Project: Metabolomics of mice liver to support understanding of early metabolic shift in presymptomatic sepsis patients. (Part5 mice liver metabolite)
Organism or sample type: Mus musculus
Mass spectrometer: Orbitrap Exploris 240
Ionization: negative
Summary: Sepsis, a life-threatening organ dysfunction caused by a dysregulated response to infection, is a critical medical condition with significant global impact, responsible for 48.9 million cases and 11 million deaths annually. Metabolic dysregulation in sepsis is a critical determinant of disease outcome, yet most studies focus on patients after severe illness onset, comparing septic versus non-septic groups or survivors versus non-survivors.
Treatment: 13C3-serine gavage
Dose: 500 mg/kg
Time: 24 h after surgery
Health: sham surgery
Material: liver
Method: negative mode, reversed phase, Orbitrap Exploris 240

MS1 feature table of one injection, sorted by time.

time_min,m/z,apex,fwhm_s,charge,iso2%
11.13,162.934,4.5e4,107,-,-
11.14,271.874,4.5e4,117,-,-
11.16,223.951,4.8e4,16,-,-
11.16,274.960,4.5e4,96,-,-
11.18,102.934,9.6e4,6,-,-
11.24,270.971,4.8e4,37,-,-
11.25,619.767,5.0e4,82,-,-
11.26,102.934,7.5e4,5,-,-
11.27,191.932,5.0e4,15,-,-
11.28,219.951,1.4e5,20,-,-
11.30,672.780,4.7e4,55,-,-
11.30,557.871,4.6e4,39,-,-
11.36,102.934,7.7e4,6,-,-
11.36,339.807,5.2e4,17,-,-
11.39,462.878,7.0e4,16,-,-
11.41,654.806,5.1e4,255,-,-
11.42,223.902,1.3e5,13,-,-
11.44,134.895,9.9e4,9,-,-
11.44,212.921,5.8e4,63,-,-
11.45,251.915,4.8e4,77,-,-
11.45,202.929,4.7e4,29,-,-
11.45,223.951,4.6e4,10,-,-
11.46,199.887,4.7e4,36,-,-
11.46,191.932,4.6e4,54,-,-
11.48,358.841,4.6e4,126,-,-
11.49,102.934,7.7e4,10,-,-
11.51,171.947,5.3e4,25,-,-
11.52,598.854,4.8e4,34,-,-
11.56,263.866,4.7e4,78,-,-
11.57,159.887,4.6e4,9,-,-
11.60,451.808,5.6e4,84,-,-
11.61,102.933,6.6e4,5,-,-
11.61,175.962,5.8e4,22,-,-
11.61,158.939,5.2e4,22,-,-
11.67,557.871,4.5e4,34,-,-
11.71,102.934,7.2e4,7,-,-
11.72,393.894,4.7e4,223,-,-
11.74,680.057,1.0e5,6,1,43
11.77,670.029,6.1e4,5,1,93
11.77,527.808,5.5e4,11,-,-
11.78,219.951,1.4e5,22,-,-
11.79,102.934,7.8e4,9,-,-
11.82,289.895,4.8e4,92,-,-
11.86,462.878,7.7e4,37,-,-
11.86,327.831,4.9e4,186,-,-
11.88,223.902,1.4e5,36,-,-
11.88,390.873,5.0e4,44,-,-
11.90,102.934,8.1e4,3,-,-
11.91,219.951,1.1e5,10,-,-
11.92,553.876,4.7e4,54,-,-
11.98,102.933,7.1e4,5,-,-
12.00,309.857,4.6e4,113,-,-
12.01,219.951,1.1e5,7,-,-
12.05,102.933,6.1e4,6,-,-
12.12,302.874,5.0e4,71,-,-
12.12,104.929,4.5e4,78,-,-
12.14,219.951,1.4e5,11,-,-
12.14,210.867,4.6e4,158,-,-
12.18,223.901,1.3e5,5,-,-
12.24,102.934,8.6e4,12,-,-
12.25,175.962,6.9e4,18,-,-
12.27,223.902,1.3e5,5,-,-
12.27,200.859,9.6e4,5,-,-
12.28,219.951,1.3e5,11,-,-
12.28,102.934,8.0e4,4,-,-
12.31,223.901,1.2e5,4,-,-
12.31,224.909,5.1e4,18,-,-
12.33,478.777,6.8e4,15,-,-
12.35,462.878,6.8e4,13,-,-
12.37,102.934,7.5e4,4,-,-
12.40,121.923,5.0e4,177,-,-
12.40,466.161,4.6e4,7,-,-
12.41,464.164,1.4e5,6,-,-
12.41,474.192,1.1e5,9,-,-
12.41,454.135,7.9e4,6,-,-
12.41,507.835,4.5e4,9,-,-
12.44,115.921,1.7e5,5,-,-
12.44,219.951,1.5e5,11,-,-
12.44,235.827,4.5e4,5,-,-
12.47,206.855,5.1e4,167,-,-
12.47,218.952,4.8e4,6,-,-
12.50,527.808,6.8e4,9,-,-
12.50,162.934,5.1e4,28,-,-
12.50,561.865,4.8e4,30,-,-
12.51,145.924,5.1e4,8,-,-
12.51,251.938,4.6e4,92,-,-
12.52,175.962,8.6e4,30,-,-
12.52,496.790,5.3e4,28,-,-
12.56,219.951,1.2e5,3,-,-
12.57,288.936,4.9e4,21,-,-
12.57,669.749,4.6e4,11,-,-
12.57,544.819,4.6e4,24,-,-
12.58,86.947,4.9e4,14,-,-
12.59,191.931,5.0e4,21,-,-
12.61,489.826,4.6e4,132,-,-
12.62,304.915,5.6e4,7,-,-
12.62,365.884,4.6e4,53,-,-
12.63,116.929,3.5e5,3,-,-
12.63,98.939,3.0e5,3,-,-
12.63,132.923,2.9e5,3,-,-
12.63,99.926,2.4e5,3,-,-
12.63,200.859,2.2e5,3,-,-
12.63,102.933,1.8e5,9,-,-
12.63,219.951,1.6e5,12,-,-
12.63,338.874,1.5e5,3,-,-
12.63,158.939,1.1e5,3,-,-
12.63,83.931,9.9e4,5,-,-
12.63,114.949,8.8e4,5,-,-
12.63,142.929,6.4e4,8,-,-
12.63,89.941,6.3e4,31,-,-
12.63,176.949,6.1e4,13,-,-
12.63,262.858,6.1e4,32,-,-
12.63,227.901,4.8e4,148,-,-
12.66,223.902,1.4e5,23,-,-
12.68,216.870,4.7e4,58,-,-
12.69,212.921,7.5e4,18,-,-
12.69,184.890,4.6e4,26,-,-
12.69,156.895,4.5e4,45,-,-
12.70,452.923,5.1e4,64,-,-
12.72,289.895,4.9e4,82,-,-
12.73,102.934,7.8e4,9,-,-
12.75,270.971,4.8e4,172,-,-
12.77,223.901,1.5e5,5,-,-
12.77,209.923,9.5e4,80,-,-
12.83,102.934,8.1e4,5,-,-
12.85,223.902,1.4e5,8,-,-
12.85,182.902,5.3e4,105,-,-
12.86,318.798,4.5e4,22,-,-
12.87,102.933,6.2e4,5,-,-
12.94,235.827,5.3e4,7,-,-
12.94,478.777,4.7e4,93,-,-
12.95,604.792,5.4e4,96,-,-
12.97,463.890,5.0e4,26,-,-
12.98,620.124,5.0e4,3,-,-
12.99,766.053,1.2e5,6,1,-
12.99,526.137,6.7e4,9,-,-
12.99,429.267,5.5e4,7,-,-
13.00,474.193,1.9e5,7,1,-
13.00,756.024,8.5e4,5,-,-
13.00,532.151,4.7e4,6,-,-
13.00,503.156,4.5e4,5,-,-
13.02,477.141,1.4e5,7,1,48
13.02,487.170,1.0e5,7,-,-
13.02,536.166,7.8e4,7,1,47
13.02,490.112,6.1e4,5,-,-
13.02,304.915,5.4e4,10,-,-
13.03,223.901,1.1e5,7,-,-
13.03,546.195,4.9e4,6,-,-
13.03,172.894,4.5e4,38,-,-
13.04,489.826,4.8e4,68,-,-
13.11,263.866,4.7e4,46,-,-
13.13,544.820,5.1e4,4,-,-
13.13,519.778,4.6e4,47,-,-
13.15,524.775,5.5e4,59,-,-
13.20,219.951,1.4e5,33,-,-
13.22,102.934,9.0e4,16,-,-
13.25,202.929,4.5e4,7,-,-
13.27,219.951,1.2e5,11,-,-
13.29,102.934,8.3e4,8,-,-
13.38,518.161,4.7e4,4,-,-
13.44,223.902,1.4e5,29,-,-
13.45,219.951,1.4e5,8,-,-
13.49,102.934,8.9e4,8,-,-
13.50,604.792,5.1e4,100,-,-
13.53,462.878,7.7e4,21,-,-
13.53,541.824,4.5e4,29,-,-
13.55,754.740,4.8e4,61,-,-
13.57,244.884,5.5e4,24,-,-
13.57,233.890,4.6e4,62,-,-
13.58,738.767,4.8e4,78,-,-
13.61,99.926,2.6e5,3,-,-
13.61,212.911,1.2e5,3,-,-
13.61,121.904,1.1e5,3,-,-
13.61,235.827,6.6e4,4,-,-
13.61,297.925,5.6e4,61,-,-
13.61,142.929,4.8e4,5,-,-
13.61,251.915,4.7e4,39,-,-
13.62,223.902,1.4e5,7,-,-
13.63,219.951,1.2e5,21,-,-
13.64,622.761,5.0e4,82,-,-
13.67,223.901,1.4e5,3,-,-
13.67,349.903,4.5e4,80,-,-
13.68,200.859,2.9e5,3,-,-
13.68,98.939,2.0e5,3,-,-
13.68,145.923,1.5e5,9,-,-
13.68,83.931,1.3e5,3,-,-
13.68,102.932,9.8e4,6,-,-
13.68,132.923,9.5e4,7,-,-
13.68,527.808,7.7e4,16,-,-
13.68,597.790,5.8e4,10,-,-
13.68,793.691,5.7e4,42,-,-
13.68,146.884,5.2e4,13,-,-
13.68,557.871,4.8e4,101,-,-
13.68,288.936,4.8e4,79,-,-
13.68,114.949,4.6e4,9,-,-
13.68,498.850,4.5e4,9,-,-
13.76,102.934,1.0e5,23,-,-
13.76,518.831,4.9e4,37,-,-
13.77,165.894,5.7e4,14,-,-
13.77,284.878,4.7e4,10,-,-
